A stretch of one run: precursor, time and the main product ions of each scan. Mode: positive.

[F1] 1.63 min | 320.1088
45.037(209), 45.064(44), 55.057(204), 77.034(121)
105.073(999), 131.053(264), 133.081(320), 144.065(231)
161.097(193), 174.031(51), 289.113(45)

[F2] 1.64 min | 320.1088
57.070(471), 79.054(321), 81.065(306), 81.089(55)
104.009(126), 104.027(54), 105.071(999), 105.121(83)
147.088(269), 159.137(50), 178.895(82), 186.903(62)
188.864(71), 246.065(357), 292.221(223)

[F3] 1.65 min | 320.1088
85.097(153), 105.073(999), 123.043(280), 128.987(575)
152.055(324), 185.222(58), 235.851(53), 284.768(53)
292.060(259)

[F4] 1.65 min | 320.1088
45.035(323), 45.068(59), 89.059(145), 89.090(30)
97.102(297), 105.070(999), 105.144(59), 111.988(244)
112.033(32), 119.935(25), 125.130(149), 125.163(32)
130.053(333), 130.124(45), 147.082(65), 197.974(59)
200.240(26), 260.060(234), 291.929(40)

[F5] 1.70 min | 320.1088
45.039(544), 45.068(58), 69.068(519), 71.090(142)
84.899(40), 105.070(999), 105.138(55), 109.106(69)
135.112(248), 135.146(53), 189.172(512), 231.982(139)
242.159(196), 252.210(44), 264.142(46), 265.870(81)
312.267(45)

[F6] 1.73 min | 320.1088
45.034(161), 57.069(81), 89.061(99), 105.071(999)
118.976(31), 135.088(167), 147.079(40), 153.055(96)
153.107(29), 192.096(198), 195.118(160), 257.233(56)

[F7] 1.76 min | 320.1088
45.037(376), 71.086(133), 105.073(999), 105.130(65)
137.128(141), 137.152(72), 152.157(38), 216.036(42)

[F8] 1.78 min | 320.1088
57.070(442), 89.061(388), 102.063(39), 105.072(999)
109.102(194), 126.978(47), 135.035(94), 143.998(40)
158.921(46), 237.913(69), 268.722(39)

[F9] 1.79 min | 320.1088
44.058(165), 45.035(118), 46.065(118), 68.059(94)
89.935(50), 105.075(999), 107.087(79), 123.122(524)
196.225(40), 202.101(302), 225.102(423)

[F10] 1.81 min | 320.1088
45.036(999), 45.056(234), 77.043(553), 105.074(428)
149.046(435), 149.155(61), 191.053(130), 217.796(64)
312.955(91)

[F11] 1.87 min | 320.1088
97.106(41), 105.071(999), 105.125(45), 105.950(93)
123.121(195), 133.083(203), 220.112(412), 222.049(47)
269.176(75)

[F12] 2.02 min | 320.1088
45.036(999), 68.043(50), 105.073(241), 105.119(47)
149.082(125), 149.119(49), 162.102(246), 243.182(186)

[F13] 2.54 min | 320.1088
57.072(368), 84.048(999), 85.104(303), 114.058(190)
141.072(479), 141.181(37), 160.096(75), 162.027(58)
181.969(47), 191.042(167), 191.118(45)

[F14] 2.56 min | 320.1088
43.020(686), 43.044(91), 45.033(999), 72.082(151)
114.054(382), 114.136(60), 140.907(86), 183.023(664)
183.146(60), 271.090(180), 274.176(424), 274.220(75)

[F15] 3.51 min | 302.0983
45.034(193), 58.066(169), 60.046(233), 60.060(115)
60.085(64), 67.055(557), 70.060(89), 81.072(181)
93.070(147), 95.049(265), 95.080(140), 95.114(52)
107.088(163), 109.098(185), 131.084(239), 131.116(51)
145.110(150), 189.127(98), 213.170(95), 236.239(56)
242.233(100), 266.247(75), 266.282(38), 284.256(999)
285.041(147)

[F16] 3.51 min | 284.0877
41.040(319), 43.055(134), 55.056(535), 67.056(680)
70.066(73), 79.057(999), 82.062(48), 93.073(188)
95.087(131), 96.093(270), 111.041(394), 111.108(30)
112.079(115), 119.086(373), 133.093(119), 196.159(63)
266.238(215)

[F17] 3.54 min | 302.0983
44.050(302), 44.074(62), 55.057(102), 70.065(107)
83.088(295), 85.030(401), 93.073(510), 95.085(331)
109.102(105), 112.115(46), 112.133(39), 126.108(53)
129.102(64), 133.101(261), 135.116(442), 138.119(40)
138.865(61), 147.119(276), 198.182(139), 202.100(203)
222.003(42), 266.241(53), 282.189(76), 282.245(42)
283.251(93), 284.259(999), 285.079(61), 285.245(81)

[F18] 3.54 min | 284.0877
43.020(226), 44.055(582), 55.058(654), 56.046(203)
70.067(312), 70.094(60), 77.035(238), 79.058(363)
84.085(452), 87.048(130), 91.054(999), 91.122(56)
93.066(95), 95.087(866), 96.085(111), 107.125(121)
114.094(709), 119.081(254), 133.096(61), 224.187(282)
248.244(274)

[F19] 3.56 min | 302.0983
43.056(286), 55.059(208), 57.036(214), 60.045(142)
60.067(47), 67.059(76), 81.073(189), 83.086(170)
88.080(182), 93.071(158), 95.085(79), 110.900(96)
114.090(180), 121.097(477), 133.103(212), 135.123(238)
144.045(193), 147.116(134), 182.148(116), 242.248(150)
248.240(262), 248.721(41), 256.974(95), 266.253(361)
266.328(41), 284.258(999), 284.345(72), 285.266(67)

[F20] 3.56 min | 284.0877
43.057(418), 55.059(658), 58.064(415), 67.052(301)
69.072(104), 79.056(370), 81.068(877), 91.052(644)
93.072(89), 95.085(436), 107.088(328), 113.054(347)
113.106(267), 113.137(79), 114.091(999), 114.143(77)
119.091(169), 124.114(49), 147.120(93), 266.259(205)

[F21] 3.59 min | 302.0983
43.020(138), 43.054(168), 55.056(69), 69.074(87)
79.061(48), 81.076(41), 83.082(28), 84.079(30)
93.071(77), 95.092(163), 95.133(17), 98.091(25)
98.115(20), 98.137(17), 109.097(84), 136.121(31)
147.120(54), 149.135(101), 152.142(29), 182.151(58)
198.183(65), 224.197(27), 240.231(131), 254.253(21)
266.202(75), 266.248(105), 283.251(42), 284.261(999)

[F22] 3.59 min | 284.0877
43.017(588), 44.053(337), 45.036(227), 55.053(151)
55.997(52), 57.034(271), 67.058(689), 71.048(220)
79.053(205), 81.070(999), 82.066(236), 85.065(200)
91.058(158), 93.073(716), 95.086(697), 96.087(207)
98.093(69), 107.088(53), 114.092(246), 116.063(126)
131.091(162), 144.135(165), 149.126(55), 182.154(78)
187.914(66), 192.171(339), 238.207(195), 266.249(278)

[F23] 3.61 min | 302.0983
41.042(308), 59.049(111), 67.056(367), 77.040(41)
81.068(327), 88.074(245), 93.069(336), 95.082(175)
98.094(86), 101.065(169), 105.069(218), 107.086(271)
107.127(35), 109.100(159), 121.097(330), 177.043(40)
177.168(286), 182.154(47), 258.233(182), 266.240(745)
284.256(999), 284.968(36), 285.100(57), 285.965(144)
290.014(46)

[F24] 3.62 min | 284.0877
44.050(385), 55.054(306), 56.051(141), 57.036(130)
67.056(989), 70.078(113), 71.052(208), 73.029(102)
79.057(771), 81.072(999), 83.046(131), 85.063(211)
91.057(102), 93.071(338), 95.084(273), 96.081(107)
97.065(194), 105.068(187), 111.041(99), 124.114(256)
131.081(83), 133.094(232), 138.127(121), 147.117(76)
180.167(203), 242.203(103), 254.251(235), 266.258(194)

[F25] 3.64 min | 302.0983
44.047(165), 44.982(35), 71.051(218), 81.074(314)
82.074(179), 88.075(70), 91.052(52), 95.086(357)
97.062(314), 97.103(317), 105.079(78), 107.086(94)
109.100(335), 175.107(40), 177.127(187), 177.183(47)
182.143(81), 182.169(42), 220.213(38), 240.272(212)
254.247(74), 258.280(56), 259.047(46), 266.253(155)
284.258(999)

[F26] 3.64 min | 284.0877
43.020(192), 43.055(263), 44.049(126), 55.056(143)
57.032(143), 59.051(35), 67.059(199), 71.053(137)
73.024(101), 79.054(291), 81.072(999), 82.068(100)
83.088(76), 91.055(72), 93.070(423), 95.084(570)
96.082(101), 98.094(43), 106.064(47), 107.088(143)
135.115(118), 138.138(51), 147.118(90), 149.129(54)
214.133(86), 220.205(90), 254.250(47), 266.254(50)

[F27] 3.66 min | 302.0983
45.036(363), 57.035(373), 60.046(438), 60.086(51)
81.071(220), 81.100(36), 85.065(271), 85.111(48)
95.086(998), 98.093(36), 111.113(85), 123.073(75)
133.103(216), 133.164(43), 149.132(294), 164.145(135)
242.208(201), 242.240(93), 252.250(65), 266.253(586)
266.803(43), 284.125(56), 284.262(999), 297.212(38)

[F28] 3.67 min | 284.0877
41.043(172), 43.020(179), 44.050(321), 55.056(571)
56.047(107), 57.037(93), 67.058(678), 69.075(163)
73.032(130), 77.039(156), 79.057(279), 81.073(999)
83.087(155), 84.081(109), 91.057(518), 93.071(446)
95.088(612), 98.095(248), 109.104(736), 113.095(101)
114.100(218), 124.111(86), 125.118(138), 127.042(93)
149.093(95), 168.133(103), 248.226(91), 266.255(174)

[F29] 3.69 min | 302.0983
44.053(98), 55.064(68), 57.037(161), 57.067(37)
71.049(309), 81.071(344), 84.081(351), 88.077(274)
93.067(31), 95.051(214), 95.084(203), 100.064(161)
100.094(36), 106.086(253), 119.083(124), 150.100(29)
164.141(61), 174.118(74), 184.176(154), 210.222(332)
254.248(213), 266.247(215), 271.049(38), 284.262(999)
284.816(71), 285.214(75), 299.869(43)

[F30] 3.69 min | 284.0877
41.040(136), 43.020(357), 44.051(309), 55.016(148)
55.057(252), 56.054(294), 57.035(115), 60.082(97)
65.040(179), 67.055(873), 69.070(420), 70.067(134)
79.054(221), 81.029(96), 81.074(999), 85.067(117)
91.057(181), 93.072(616), 95.088(123), 97.099(153)
100.109(137), 109.104(237), 111.041(191), 111.080(76)
112.110(77), 113.095(359), 119.093(253), 135.117(185)

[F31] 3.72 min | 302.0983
56.050(396), 81.067(34), 83.085(245), 84.085(184)
88.076(239), 95.090(89), 95.119(48), 97.104(403)
98.103(224), 135.125(239), 142.119(50), 210.225(138)
231.206(73), 240.230(239), 258.289(107), 261.785(76)
266.246(322), 282.932(157), 282.971(48), 284.258(999)
285.069(40), 285.159(61), 285.832(35)

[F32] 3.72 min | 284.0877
43.021(110), 43.054(302), 44.052(187), 55.058(343)
57.030(174), 67.057(999), 69.073(601), 71.053(105)
77.040(165), 79.055(669), 81.071(653), 91.055(175)
93.074(429), 95.086(789), 98.095(439), 105.069(313)
107.091(144), 109.105(147), 111.081(100), 112.108(116)
119.086(130), 121.101(231), 124.112(168), 182.154(97)
222.218(128), 248.234(238), 254.244(140), 266.255(238)

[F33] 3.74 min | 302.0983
57.035(176), 57.070(89), 81.070(32), 93.068(199)
93.108(34), 95.085(338), 121.099(166), 121.154(28)
123.116(112), 238.219(96), 240.229(64), 241.884(50)
266.250(224), 284.259(999), 285.899(40)

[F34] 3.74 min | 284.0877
41.044(323), 44.054(351), 55.021(169), 55.056(598)
57.034(193), 67.054(991), 69.072(245), 73.031(140)
79.057(999), 81.073(612), 82.062(249), 83.087(191)
91.056(736), 93.072(761), 95.085(399), 96.082(97)
98.100(281), 105.072(152), 109.098(224), 110.095(276)
124.112(338), 125.096(94), 131.094(89), 133.065(130)
178.153(120), 182.155(176), 254.240(156), 266.249(520)

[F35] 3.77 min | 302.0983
67.057(252), 81.069(441), 81.112(53), 83.087(75)
90.005(59), 93.067(270), 95.080(39), 98.103(76)
105.070(123), 109.104(66), 133.064(191), 147.117(78)
212.162(188), 213.905(25), 238.218(50), 255.147(42)
284.262(999)

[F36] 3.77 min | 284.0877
41.045(291), 43.018(393), 45.038(82), 55.020(163)
55.055(724), 56.052(85), 60.080(303), 67.055(999)
69.072(182), 70.067(124), 71.049(104), 77.039(139)
79.059(440), 81.071(292), 83.086(147), 91.058(491)
93.072(597), 95.089(535), 107.086(180), 114.093(126)
121.098(175), 131.053(179), 133.100(86), 147.086(260)
208.209(151), 248.245(80), 254.243(109), 266.245(426)

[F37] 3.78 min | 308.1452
79.058(565), 110.097(999), 128.112(469), 162.132(594)
290.248(157)

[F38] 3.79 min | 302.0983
81.071(325), 98.099(267), 99.098(291), 107.088(999)
109.105(338), 110.105(669), 123.123(103), 124.114(522)
139.109(815), 179.919(102), 259.064(91), 270.959(88)
284.278(518), 300.193(303)

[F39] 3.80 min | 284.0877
43.020(114), 44.054(85), 45.035(171), 55.057(332)
56.047(76), 57.036(147), 67.055(999), 69.072(371)
77.040(96), 79.055(440), 80.063(181), 81.075(276)
85.066(81), 91.054(360), 93.074(121), 95.086(155)
97.099(97), 105.069(221), 107.083(84), 112.113(128)
114.091(91), 119.082(80), 121.100(131), 123.114(108)
124.110(277), 133.099(381), 254.237(147), 266.242(216)

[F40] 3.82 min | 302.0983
69.070(816), 69.092(207), 95.084(337), 107.082(482)
109.101(668), 118.839(142), 124.113(493), 124.160(93)
132.084(263), 132.116(75), 139.118(107), 248.237(197)
284.251(999), 285.012(123)

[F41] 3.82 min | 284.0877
41.041(236), 44.050(192), 55.053(257), 58.064(79)
67.056(999), 69.070(451), 72.078(81), 79.053(288)
81.074(417), 83.048(99), 83.084(366), 84.084(107)
85.064(208), 93.070(491), 95.085(281), 98.094(468)
105.072(379), 109.103(422), 112.110(219), 114.098(95)
124.110(131), 135.122(118), 170.102(50), 198.176(107)
213.158(140), 213.199(48), 226.214(93), 266.254(59)

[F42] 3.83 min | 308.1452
66.959(260), 130.075(428), 208.173(838), 248.205(925)
250.205(999), 250.252(198), 272.252(306)

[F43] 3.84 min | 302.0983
43.018(429), 80.076(138), 81.070(209), 95.088(999)
138.090(345), 216.038(713), 222.236(390), 241.185(94)
266.250(108), 267.188(232), 284.249(642), 284.766(200)

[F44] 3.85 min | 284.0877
43.014(71), 44.053(52), 55.054(347), 57.031(57)
65.037(58), 67.055(999), 69.074(208), 73.030(97)
79.053(265), 81.074(463), 85.068(117), 93.073(435)
95.092(60), 96.078(45), 96.111(36), 97.099(109)
98.095(318), 105.069(197), 109.099(52), 114.090(172)
115.091(59), 115.114(33), 121.102(149), 124.112(104)
130.117(72), 134.057(64), 254.243(138), 266.250(37)

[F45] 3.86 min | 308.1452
81.067(999), 90.977(883), 91.063(560), 95.090(389)
112.117(391), 128.103(805), 131.089(879), 290.255(940)
290.315(270)

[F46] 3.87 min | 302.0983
95.089(555), 95.123(109), 163.137(768), 255.030(102)
266.240(139), 270.235(703), 284.201(999), 284.246(406)
288.852(80), 290.728(188)

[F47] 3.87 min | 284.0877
43.019(321), 55.056(593), 57.035(722), 58.067(467)
67.057(388), 69.073(928), 77.038(82), 79.057(999)
82.067(456), 84.084(340), 85.074(242), 93.077(144)
95.087(874), 98.096(463), 107.086(185), 109.075(184)
109.108(505), 114.097(156), 123.114(470), 124.112(232)
133.064(443), 141.125(99), 206.078(75), 207.151(91)
220.216(184), 220.263(81), 225.207(158), 266.255(397)

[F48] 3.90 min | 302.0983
81.076(569), 85.027(663), 85.081(113), 94.991(180)
156.183(552), 284.254(999), 284.793(406)

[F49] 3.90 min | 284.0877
55.057(533), 57.071(238), 58.064(150), 60.082(301)
67.056(667), 73.028(657), 79.056(314), 83.087(235)
85.033(475), 87.035(133), 91.056(873), 93.071(999)
95.081(474), 96.084(298), 98.098(256), 112.116(340)
114.096(426), 115.078(229), 119.085(109), 122.110(247)
124.112(490), 125.059(107), 151.151(248), 153.157(334)
176.130(297), 182.193(152), 254.249(148), 266.236(109)

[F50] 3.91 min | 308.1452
67.061(293), 81.068(260), 81.110(53), 93.070(662)
112.111(665), 207.149(85), 212.139(68), 252.233(999)
293.820(89)

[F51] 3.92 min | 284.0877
41.038(106), 43.017(545), 43.042(42), 55.055(318)
57.036(968), 57.074(91), 67.054(204), 67.074(42)
69.073(580), 73.063(98), 77.033(233), 79.055(999)
79.102(89), 93.074(526), 94.070(357), 95.088(199)
105.069(165), 105.088(102), 107.092(114), 114.095(493)
114.143(57), 135.112(112), 146.099(204), 160.125(95)
160.152(40), 255.944(40)

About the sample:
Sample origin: Colostethus imbricolus
Acquired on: 6520 Quadrupole Time-of-Flight LC/MS
Material: skin
Method: 30 min gradient
Data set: Colostethus imbricolus - SBCN column
Tags: TTX, Dendrobatoidea, Poison frogs, Alkaloids
MassIVE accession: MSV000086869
